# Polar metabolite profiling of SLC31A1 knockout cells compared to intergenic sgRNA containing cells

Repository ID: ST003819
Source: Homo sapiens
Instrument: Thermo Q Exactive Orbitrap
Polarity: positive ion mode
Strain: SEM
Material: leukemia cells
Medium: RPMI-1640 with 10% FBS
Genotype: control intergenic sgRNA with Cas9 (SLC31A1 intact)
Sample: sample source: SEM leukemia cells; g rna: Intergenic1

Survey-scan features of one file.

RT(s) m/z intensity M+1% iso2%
443 161.056 3.5e5 - -
444 121.087 6.4e5 - -
444 184.049 5.0e5 - -
444 354.202 3.2e5 - -
444 231.134 2.6e5 - -
444 164.067 2.3e5 - -
445 116.038 2.0e6 - -
445 117.068 1.8e6 - -
445 116.079 5.7e5 - -
445 203.139 2.4e5 - -
446 288.119 1.9e6 10 -
446 122.089 6.2e5 - -
446 122.048 3.4e5 - -
446 294.132 3.1e5 - -
446 415.008 2.7e5 - -
446 320.134 2.3e5 - -
448 120.044 2.0e6 - -
448 129.066 2.0e6 - -
448 241.154 1.2e6 11 -
448 161.071 7.6e5 - -
448 73.065 2.4e5 - -
449 117.068 1.3e6 - -
449 184.054 1.2e6 - -
449 116.105 9.1e5 - -
449 270.116 3.4e5 - -
449 381.136 2.3e5 - -
450 184.129 5.2e5 - -
450 74.096 3.4e5 - -
450 146.165 3.0e5 - -
450 148.039 3.0e5 - -
450 199.108 2.9e5 - -
450 786.161 2.8e5 - -
450 239.066 2.2e5 - -
450 357.128 2.2e5 - -
451 139.087 3.2e5 - -
451 232.129 2.8e5 - -
451 135.102 2.7e5 - -
451 373.074 2.5e5 - -
452 211.071 9.2e5 - -
452 202.082 6.9e5 - -
452 279.159 2.6e5 - -
452 244.129 2.5e5 - -
453 113.035 2.2e6 - -
453 95.024 8.6e5 - -
453 189.123 6.0e5 - -
453 228.098 2.9e5 - -
455 269.113 1.9e6 - -
455 148.060 1.6e6 - -
455 266.087 1.3e6 - -
455 368.118 5.2e5 - -
455 249.060 5.1e5 - -
455 271.042 4.0e5 - -
455 212.084 3.5e5 - -
455 136.060 2.5e5 - -
455 131.082 2.2e5 - -
455 275.095 2.2e5 - -
456 230.186 1.3e6 13 -
456 203.055 1.2e6 - -
456 196.072 4.1e5 - -
456 261.071 2.9e5 - -
456 241.118 2.6e5 - -
457 156.074 1.3e6 - -
457 119.049 9.9e5 - -
457 151.050 7.6e5 - -
457 118.065 3.7e5 - -
458 123.044 1.7e6 - -
458 127.076 1.6e6 - -
458 147.044 1.0e6 - -
458 194.056 1.0e6 - -
458 173.081 4.9e5 - -
458 227.055 4.3e5 - -
458 207.106 4.1e5 - -
458 142.096 3.8e5 - -
458 344.133 3.2e5 - -
458 383.217 3.0e5 - -
458 188.068 2.3e5 - -
459 188.101 1.1e6 - -
459 359.108 8.4e5 - -
459 170.064 8.2e5 - -
459 144.096 4.9e5 - -
459 296.076 2.6e5 - -
459 129.092 2.4e5 - -
460 215.074 3.3e5 - -
461 243.028 4.2e5 - -
461 178.050 4.2e5 - -
461 229.155 3.6e5 - -
461 160.097 3.3e5 - -
461 276.998 2.6e5 - -
461 272.043 2.5e5 - -
461 295.092 2.4e5 - -
463 189.078 1.3e6 - -
463 238.073 1.1e6 - -
463 197.092 9.3e5 - -
463 254.032 8.6e5 - -
463 113.071 8.5e5 - -
463 163.006 7.6e5 - -
463 101.071 7.0e5 - -
463 132.102 5.9e5 - -
463 258.988 4.1e5 - -
463 255.016 3.8e5 - -
